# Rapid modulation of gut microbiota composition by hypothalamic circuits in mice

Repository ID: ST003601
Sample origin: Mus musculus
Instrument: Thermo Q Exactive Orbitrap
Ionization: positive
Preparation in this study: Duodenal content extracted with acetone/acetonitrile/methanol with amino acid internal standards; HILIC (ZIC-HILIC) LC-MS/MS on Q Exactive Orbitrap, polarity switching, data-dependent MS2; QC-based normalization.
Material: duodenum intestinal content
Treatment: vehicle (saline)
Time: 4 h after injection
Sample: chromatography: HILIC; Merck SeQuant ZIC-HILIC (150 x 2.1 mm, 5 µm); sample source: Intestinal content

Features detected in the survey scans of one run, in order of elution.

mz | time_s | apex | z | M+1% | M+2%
156.1018 | 654 | 1.2e5 | - | - | -
131.1623 | 654 | 9.8e4 | - | - | -
70.0653 | 658 | 8.6e5 | - | - | -
133.0317 | 658 | 8.5e5 | - | - | -
157.0972 | 658 | 5.4e5 | - | - | -
206.1174 | 658 | 2.7e5 | - | - | -
121.0641 | 658 | 2.2e5 | - | - | -
175.1102 | 658 | 1.6e5 | - | - | -
182.0303 | 658 | 1.5e5 | - | - | -
144.0808 | 658 | 1.4e5 | - | - | -
140.0703 | 658 | 1.3e5 | - | - | -
190.0896 | 658 | 1.1e5 | - | - | -
82.0525 | 658 | 1.1e5 | - | - | -
192.1085 | 658 | 8.4e4 | - | - | -
284.1601 | 658 | 7.7e4 | - | - | -
151.0581 | 658 | 7.2e4 | - | - | -
117.0770 | 658 | 7.2e4 | - | - | -
231.1700 | 658 | 6.9e4 | - | - | -
141.0658 | 661 | 1.5e6 | - | - | -
148.0038 | 661 | 9.7e5 | - | - | -
310.1757 | 661 | 7.0e5 | 1 | 14 | -
275.1599 | 661 | 3.2e5 | - | - | -
185.9597 | 661 | 3.0e5 | - | - | -
129.1046 | 661 | 2.6e5 | - | - | -
143.0814 | 661 | 2.3e5 | - | - | -
142.0861 | 661 | 1.9e5 | - | - | -
180.0869 | 661 | 8.2e4 | - | - | -
116.0370 | 661 | 7.2e4 | - | - | -
162.0761 | 664 | 1.3e6 | - | - | -
215.0695 | 664 | 8.6e5 | - | - | -
189.1232 | 664 | 8.3e5 | - | - | -
152.0221 | 664 | 5.2e5 | - | - | -
116.0663 | 664 | 1.8e5 | - | - | -
139.0865 | 664 | 1.5e5 | - | - | -
145.1336 | 664 | 8.8e4 | - | - | -
126.0661 | 664 | 8.0e4 | - | - | -
167.0835 | 664 | 6.8e4 | - | - | -
93.0447 | 664 | 6.7e4 | - | - | -
74.0600 | 667 | 1.6e6 | - | - | -
245.1857 | 667 | 1.2e6 | - | - | -
90.0776 | 667 | 9.7e5 | - | - | -
213.1232 | 667 | 9.6e5 | - | - | -
215.1389 | 667 | 9.5e5 | - | - | -
148.0968 | 667 | 9.4e5 | - | - | -
520.5086 | 667 | 4.9e5 | - | - | -
117.0658 | 667 | 4.9e5 | - | - | -
333.1764 | 667 | 4.3e5 | - | - | -
203.1390 | 667 | 3.9e5 | - | - | -
688.1558 | 667 | 3.8e5 | - | - | -
758.5688 | 667 | 3.7e5 | - | - | -
347.1920 | 667 | 3.2e5 | - | - | -
204.1342 | 667 | 2.6e5 | - | - | -
786.6002 | 667 | 1.8e5 | - | - | -
306.1656 | 667 | 1.7e5 | - | - | -
132.9049 | 667 | 1.5e5 | - | - | -
184.0733 | 667 | 1.2e5 | - | - | -
128.0817 | 667 | 1.2e5 | - | - | -
201.1231 | 667 | 9.3e4 | - | - | -
152.0818 | 667 | 6.7e4 | - | - | -
217.1183 | 670 | 1.8e6 | - | - | -
102.0550 | 670 | 1.6e6 | - | - | -
107.0655 | 670 | 2.0e5 | - | - | -
111.0441 | 670 | 1.8e5 | - | - | -
502.4979 | 670 | 1.6e5 | - | - | -
782.5681 | 670 | 1.4e5 | - | - | -
132.1149 | 674 | 1.3e6 | - | - | -
132.0641 | 674 | 6.5e5 | - | - | -
152.0541 | 674 | 5.7e5 | - | - | -
83.0577 | 674 | 5.0e5 | - | - | -
258.0641 | 674 | 3.7e5 | - | - | -
172.0306 | 674 | 3.5e5 | - | - | -
121.0646 | 674 | 3.1e5 | - | - | -
111.0917 | 674 | 2.7e5 | - | - | -
124.0726 | 674 | 2.7e5 | - | - | -
160.0968 | 674 | 2.5e5 | - | - | -
137.0650 | 674 | 2.3e5 | - | - | -
110.0600 | 674 | 1.6e5 | - | - | -
243.1698 | 674 | 1.3e5 | - | - | -
264.1428 | 677 | 1.7e6 | - | - | -
72.0553 | 677 | 1.2e6 | - | - | -
87.0786 | 677 | 1.1e6 | - | - | -
60.0811 | 677 | 2.7e5 | - | - | -
92.0025 | 677 | 2.0e5 | - | - | -
67.0292 | 677 | 1.8e5 | - | - | -
195.1227 | 677 | 1.8e5 | - | - | -
97.0761 | 677 | 1.2e5 | - | - | -
132.0865 | 680 | 1.2e6 | - | - | -
115.0695 | 680 | 9.5e5 | - | - | -
175.1072 | 680 | 5.1e5 | - | - | -
115.0503 | 680 | 3.4e5 | - | - | -
66.0340 | 680 | 3.0e5 | - | - | -
205.0972 | 680 | 1.6e5 | - | - | -
195.0877 | 680 | 1.3e5 | - | - | -
245.1354 | 683 | 2.4e5 | - | - | -
188.1281 | 686 | 5.5e5 | - | - | -
116.1070 | 686 | 4.6e5 | - | - | -
182.9851 | 686 | 3.7e5 | - | - | -
158.0679 | 686 | 8.9e4 | - | - | -
73.0842 | 686 | 8.0e4 | - | - | -
173.0921 | 689 | 1.8e6 | - | - | -
136.0617 | 689 | 1.8e6 | - | - | -
194.1024 | 689 | 5.4e5 | - | - | -
88.1121 | 689 | 3.9e5 | - | - | -
84.0445 | 689 | 3.8e5 | - | - | -
61.0287 | 689 | 2.9e5 | - | - | -
152.0705 | 689 | 2.5e5 | - | - | -
129.1047 | 689 | 2.4e5 | - | - | -
75.0571 | 689 | 2.0e5 | - | - | -
215.1390 | 689 | 1.7e5 | - | - | -
116.0664 | 689 | 1.6e5 | - | - | -
134.1084 | 689 | 1.3e5 | - | - | -
182.0304 | 689 | 1.2e5 | - | - | -
155.0814 | 689 | 1.0e5 | - | - | -
122.0713 | 692 | 1.6e6 | - | - | -
144.0478 | 692 | 4.8e5 | - | - | -
156.9638 | 692 | 2.9e5 | - | - | -
269.1133 | 692 | 1.8e5 | - | - | -
146.1652 | 692 | 1.5e5 | - | - | -
103.0543 | 692 | 1.3e5 | - | - | -
124.0587 | 692 | 1.1e5 | - | - | -
176.0407 | 692 | 1.0e5 | - | - | -
175.1105 | 692 | 1.0e5 | - | - | -
114.0986 | 692 | 8.9e4 | - | - | -
377.3243 | 692 | 7.9e4 | - | - | -
119.0834 | 692 | 7.7e4 | - | - | -
118.0652 | 692 | 7.1e4 | - | - | -
72.0809 | 696 | 1.5e6 | - | - | -
64.0179 | 696 | 1.2e6 | - | - | -
577.9990 | 696 | 9.5e5 | - | - | -
90.0580 | 696 | 7.9e5 | - | - | -
105.0385 | 696 | 7.2e5 | - | - | -
90.9798 | 696 | 6.6e5 | - | - | -
64.0296 | 696 | 5.3e5 | - | - | -
64.0027 | 696 | 3.8e5 | - | - | -
90.9998 | 696 | 2.7e5 | - | - | -
64.0192 | 696 | 2.3e5 | - | - | -
135.0028 | 696 | 2.0e5 | - | - | -
133.0991 | 696 | 1.9e5 | - | - | -
159.0175 | 696 | 1.9e5 | - | - | -
158.9732 | 696 | 1.8e5 | - | - | -
140.0819 | 696 | 1.6e5 | - | - | -
105.0357 | 696 | 1.5e5 | - | - | -
75.0756 | 696 | 7.7e4 | - | - | -
156.1019 | 696 | 7.1e4 | - | - | -
702.8633 | 699 | 1.8e6 | 1 | 15 | -
510.0119 | 699 | 1.4e6 | - | - | -
240.9670 | 699 | 1.4e6 | - | - | -
308.9542 | 699 | 1.2e6 | - | - | -
770.8509 | 699 | 1.2e6 | - | - | -
199.9906 | 699 | 1.1e6 | - | - | -
64.0177 | 699 | 9.5e5 | - | - | -
376.9417 | 699 | 8.6e5 | - | - | -
106.0394 | 699 | 8.4e5 | - | - | -
150.0760 | 699 | 8.2e5 | - | - | -
65.0130 | 699 | 7.9e5 | - | - | -
444.9293 | 699 | 7.8e5 | - | - | -
129.0659 | 699 | 7.7e5 | - | - | -
138.0913 | 699 | 7.0e5 | - | - | -
269.9934 | 699 | 6.1e5 | - | - | -
202.0063 | 699 | 6.0e5 | - | - | -
90.9738 | 699 | 5.8e5 | - | - | -
370.0520 | 699 | 4.6e5 | - | - | -
121.0648 | 699 | 4.2e5 | - | - | -
64.0186 | 699 | 3.8e5 | - | - | -
392.0339 | 699 | 3.3e5 | - | - | -
176.0658 | 699 | 3.1e5 | - | - | -
82.0264 | 699 | 3.0e5 | - | - | -
648.8924 | 699 | 3.0e5 | - | - | -
337.9809 | 699 | 2.3e5 | - | - | -
146.0188 | 699 | 2.2e5 | - | - | -
162.0501 | 699 | 2.1e5 | - | - | -
160.0345 | 699 | 1.9e5 | - | - | -
460.0213 | 699 | 1.8e5 | - | - | -
64.0124 | 699 | 1.8e5 | - | - | -
103.0867 | 699 | 1.7e5 | - | - | -
90.9717 | 699 | 1.4e5 | - | - | -
216.9227 | 699 | 1.2e5 | - | - | -
116.0673 | 699 | 1.2e5 | - | - | -
149.0742 | 699 | 1.2e5 | - | - | -
123.0967 | 699 | 1.0e5 | - | - | -
118.0749 | 699 | 9.5e4 | - | - | -
154.0862 | 699 | 7.5e4 | - | - | -
780.3922 | 699 | 6.3e4 | - | - | -
116.1041 | 699 | 6.0e4 | - | - | -
124.0873 | 699 | 4.9e4 | - | - | -
838.8381 | 702 | 9.7e5 | - | - | -
90.9737 | 702 | 5.4e5 | - | - | -
512.9170 | 702 | 5.2e5 | - | - | -
348.0701 | 702 | 4.5e5 | - | - | -
580.9043 | 702 | 4.2e5 | - | - | -
105.0453 | 702 | 3.9e5 | - | - | -
114.0620 | 702 | 3.6e5 | - | - | -
105.0374 | 702 | 3.5e5 | - | - | -
105.0134 | 702 | 3.2e5 | - | - | -
90.9729 | 702 | 2.6e5 | - | - | -
90.9533 | 702 | 2.5e5 | - | - | -
158.9107 | 702 | 1.8e5 | - | - | -
140.0683 | 702 | 1.6e5 | - | - | -
217.1046 | 702 | 1.6e5 | - | - | -
159.0277 | 702 | 1.3e5 | - | - | -
164.0293 | 702 | 1.3e5 | - | - | -
187.0590 | 702 | 1.0e5 | - | - | -
135.0916 | 702 | 8.5e4 | - | - | -
90.9698 | 702 | 7.5e4 | - | - | -
116.0370 | 702 | 6.0e4 | - | - | -
147.0762 | 705 | 1.0e6 | - | - | -
252.0775 | 705 | 6.5e5 | - | - | -
83.0579 | 705 | 3.8e5 | - | - | -
64.0301 | 705 | 2.6e5 | - | - | -
160.1332 | 705 | 1.6e5 | - | - | -
242.9253 | 705 | 1.2e5 | - | - | -
151.0866 | 705 | 7.3e4 | - | - | -
92.0369 | 705 | 6.9e4 | - | - | -
243.9415 | 705 | 6.9e4 | - | - | -
152.0585 | 705 | 6.0e4 | - | - | -
180.0871 | 705 | 5.5e4 | - | - | -
230.0956 | 709 | 1.4e6 | - | - | -
204.1230 | 709 | 1.4e5 | - | - | -
116.0745 | 709 | 1.0e5 | - | - | -
176.0918 | 709 | 9.3e4 | - | - | -
153.1022 | 709 | 8.9e4 | - | - | -
132.1428 | 709 | 7.4e4 | - | - | -
117.0658 | 712 | 1.1e6 | - | - | -
327.0148 | 712 | 8.7e5 | - | - | -
114.0719 | 712 | 3.2e5 | - | - | -
325.0429 | 712 | 2.1e5 | - | - | -
142.0863 | 712 | 1.7e5 | - | - | -
175.9543 | 712 | 1.1e5 | - | - | -
84.0444 | 712 | 9.4e4 | - | - | -
107.0604 | 712 | 5.3e4 | - | - | -
503.5006 | 712 | 5.1e4 | - | - | -
76.0416 | 715 | 3.6e5 | - | - | -
76.0412 | 715 | 3.5e5 | - | - | -
77.0364 | 715 | 2.4e5 | - | - | -
76.0423 | 715 | 1.6e5 | - | - | -
142.1227 | 715 | 1.4e5 | - | - | -
83.0406 | 715 | 1.3e5 | - | - | -
97.0760 | 715 | 8.6e4 | - | - | -
131.1624 | 715 | 8.0e4 | - | - | -
123.0975 | 715 | 6.7e4 | - | - | -
191.1026 | 718 | 4.1e5 | - | - | -
166.0533 | 718 | 3.4e5 | - | - | -
76.0215 | 718 | 1.4e5 | - | - | -
79.9897 | 721 | 1.6e6 | - | - | -
177.0246 | 721 | 1.2e6 | - | - | -
150.0138 | 721 | 1.0e6 | - | - | -
87.0553 | 721 | 2.4e5 | - | - | -
116.0342 | 721 | 2.1e5 | - | - | -
81.0421 | 721 | 1.2e5 | - | - | -
217.1547 | 721 | 9.2e4 | - | - | -
154.0973 | 721 | 4.6e4 | - | - | -
110.0571 | 724 | 1.3e6 | - | - | -
170.0923 | 724 | 6.1e5 | 1 | 10 | -
88.0393 | 724 | 5.6e5 | - | - | -
173.0209 | 724 | 4.8e5 | - | - | -
203.1026 | 724 | 3.5e5 | - | - | -
367.1431 | 724 | 3.1e5 | - | - | -
81.0424 | 724 | 1.6e5 | - | - | -
105.1104 | 724 | 1.4e5 | - | - | -
126.0219 | 724 | 1.0e5 | - | - | -
601.3338 | 724 | 9.3e4 | - | - | -
533.3253 | 724 | 8.3e4 | - | - | -
347.1923 | 724 | 7.7e4 | - | - | -
81.0643 | 724 | 6.7e4 | - | - | -
119.0833 | 724 | 5.2e4 | - | - | -
222.1345 | 724 | 5.1e4 | - | - | -
140.0107 | 724 | 5.1e4 | - | - | -
117.0676 | 724 | 4.9e4 | - | - | -
137.1073 | 724 | 4.9e4 | - | - | -
86.0236 | 724 | 4.7e4 | - | - | -
199.1077 | 724 | 4.3e4 | - | - | -
168.0933 | 724 | 3.5e4 | - | - | -
100.0757 | 728 | 1.5e6 | - | - | -
72.0809 | 728 | 1.1e6 | - | - | -
139.0552 | 728 | 7.5e5 | - | - | -
146.0812 | 728 | 6.8e5 | - | - | -
79.0291 | 728 | 6.2e5 | - | - | -
178.0086 | 728 | 5.6e5 | - | - | -
83.0579 | 728 | 4.3e5 | - | - | -
164.0918 | 728 | 2.6e5 | - | - | -
216.9847 | 728 | 2.6e5 | - | - | -
521.5122 | 728 | 1.6e5 | - | - | -
173.0784 | 728 | 1.6e5 | - | - | -
153.0658 | 728 | 1.5e5 | - | - | -
131.1179 | 728 | 1.4e5 | - | - | -
137.0514 | 728 | 1.3e5 | - | - | -
196.1081 | 728 | 1.1e5 | - | - | -
175.1104 | 728 | 9.0e4 | - | - | -
179.1036 | 728 | 9.0e4 | - | - | -
118.0827 | 728 | 7.8e4 | - | - | -
143.1179 | 728 | 7.5e4 | - | - | -
123.0917 | 728 | 6.9e4 | - | - | -
388.2534 | 728 | 6.0e4 | - | - | -
95.0566 | 728 | 5.6e4 | - | - | -
97.0635 | 728 | 5.3e4 | - | - | -
99.0553 | 728 | 5.2e4 | - | - | -
181.0719 | 728 | 5.2e4 | - | - | -
133.0689 | 728 | 4.5e4 | - | - | -
568.2909 | 731 | 3.2e5 | - | - | -
221.1132 | 731 | 2.7e5 | - | - | -
244.1291 | 731 | 2.4e5 | - | - | -
114.0983 | 731 | 2.3e5 | - | - | -
83.0806 | 731 | 2.1e5 | - | - | -
369.2128 | 731 | 1.2e5 | - | - | -
363.1871 | 731 | 1.2e5 | - | - | -
155.1179 | 731 | 9.3e4 | - | - | -
349.1713 | 731 | 9.2e4 | - | - | -
434.2240 | 731 | 8.6e4 | - | - | -
116.0748 | 731 | 6.9e4 | - | - | -
213.1233 | 731 | 5.0e4 | - | - | -
181.0971 | 731 | 4.9e4 | - | - | -
142.0974 | 731 | 4.3e4 | - | - | -
388.1726 | 734 | 2.4e5 | - | - | -
181.1335 | 734 | 6.0e4 | - | - | -
83.0630 | 737 | 4.8e5 | - | - | -
166.0804 | 737 | 1.3e5 | - | - | -
130.1087 | 737 | 1.1e5 | - | - | -
136.0427 | 737 | 9.1e4 | - | - | -
100.0505 | 737 | 5.7e4 | - | - | -
114.0521 | 737 | 5.4e4 | - | - | -
122.0600 | 737 | 5.2e4 | - | - | -
420.2082 | 737 | 5.0e4 | - | - | -
406.2948 | 737 | 4.9e4 | - | - | -
144.0480 | 737 | 3.8e4 | - | - | -
173.1285 | 737 | 3.7e4 | - | - | -
131.0493 | 737 | 3.6e4 | - | - | -
100.0757 | 740 | 1.6e6 | - | - | -
74.0965 | 740 | 1.6e6 | - | - | -
141.1135 | 740 | 1.3e6 | 1 | 7 | -
204.0979 | 740 | 5.8e5 | - | - | -
253.1215 | 740 | 2.3e5 | - | - | -
152.0221 | 740 | 2.2e5 | - | - | -
249.1077 | 740 | 1.8e5 | - | - | -
139.0865 | 740 | 1.7e5 | - | - | -
407.2651 | 740 | 1.2e5 | - | - | -
349.0540 | 740 | 1.0e5 | - | - | -
302.0632 | 740 | 9.7e4 | - | - | -
156.1383 | 740 | 9.0e4 | - | - | -
148.9934 | 740 | 8.5e4 | - | - | -
96.0574 | 740 | 8.1e4 | - | - | -
109.0761 | 740 | 7.2e4 | - | - | -
140.0706 | 740 | 6.9e4 | - | - | -
139.0947 | 740 | 6.9e4 | - | - | -
81.0252 | 740 | 6.7e4 | - | - | -
200.1029 | 740 | 6.1e4 | - | - | -
324.2892 | 740 | 6.0e4 | - | - | -
155.0687 | 740 | 5.1e4 | - | - | -
172.1081 | 740 | 4.6e4 | - | - | -
238.0991 | 740 | 4.0e4 | - | - | -
147.1154 | 740 | 3.9e4 | - | - | -
437.1334 | 744 | 5.0e5 | - | - | -
177.1022 | 744 | 4.9e5 | - | - | -
121.0648 | 744 | 4.7e5 | - | - | -
107.9669 | 744 | 2.0e5 | - | - | -
149.0743 | 744 | 1.5e5 | - | - | -
89.0709 | 744 | 1.3e5 | - | - | -
74.0713 | 744 | 1.3e5 | - | - | -
229.1183 | 744 | 9.3e4 | - | - | -
123.0996 | 744 | 8.6e4 | - | - | -
180.9898 | 744 | 6.8e4 | - | - | -
175.9542 | 744 | 6.8e4 | - | - | -
101.0710 | 744 | 6.6e4 | - | - | -
377.3239 | 744 | 5.9e4 | - | - | -
126.0914 | 744 | 5.7e4 | - | - | -
178.9927 | 744 | 4.4e4 | - | - | -
176.0740 | 744 | 4.2e4 | - | - | -
154.0974 | 744 | 4.1e4 | - | - | -
114.0620 | 747 | 6.9e5 | - | - | -
247.1651 | 747 | 3.5e5 | - | - | -
205.0819 | 747 | 2.9e5 | - | - | -
430.3019 | 747 | 8.7e4 | - | - | -
166.0934 | 747 | 7.4e4 | - | - | -
154.0723 | 747 | 4.2e4 | - | - | -
177.0870 | 750 | 1.2e6 | - | - | -
640.4393 | 753 | 7.6e5 | 1 | 29 | -
204.0867 | 753 | 2.7e5 | - | - | -
160.0757 | 753 | 2.5e5 | - | - | -
190.1074 | 753 | 1.8e5 | - | - | -
149.0744 | 753 | 1.7e5 | - | - | -
114.1276 | 753 | 8.0e4 | - | - | -
300.2893 | 753 | 6.4e4 | - | - | -
324.0449 | 753 | 5.5e4 | - | - | -
222.1488 | 753 | 5.4e4 | - | - | -
128.1433 | 753 | 5.0e4 | - | - | -
401.2869 | 756 | 3.8e5 | - | - | -
113.0710 | 756 | 2.5e5 | - | - | -
110.0574 | 756 | 1.5e5 | - | - | -
359.2034 | 756 | 1.1e5 | - | - | -
594.3245 | 756 | 9.7e4 | - | - | -
115.0724 | 756 | 6.4e4 | - | - | -
134.1086 | 760 | 3.3e4 | - | - | -
129.1022 | 763 | 3.5e5 | - | - | -
264.0970 | 763 | 1.0e5 | - | - | -
782.5672 | 763 | 6.0e4 | 1 | 64 | -
92.0025 | 763 | 3.6e4 | - | - | -
79.9898 | 766 | 1.3e6 | 1 | 3 | -
453.2818 | 766 | 1.2e6 | 1 | 20 | -
498.3396 | 766 | 7.1e5 | 1 | 27 | -
198.0525 | 766 | 6.8e5 | - | - | -
610.3553 | 766 | 3.7e5 | 1 | 28 | -
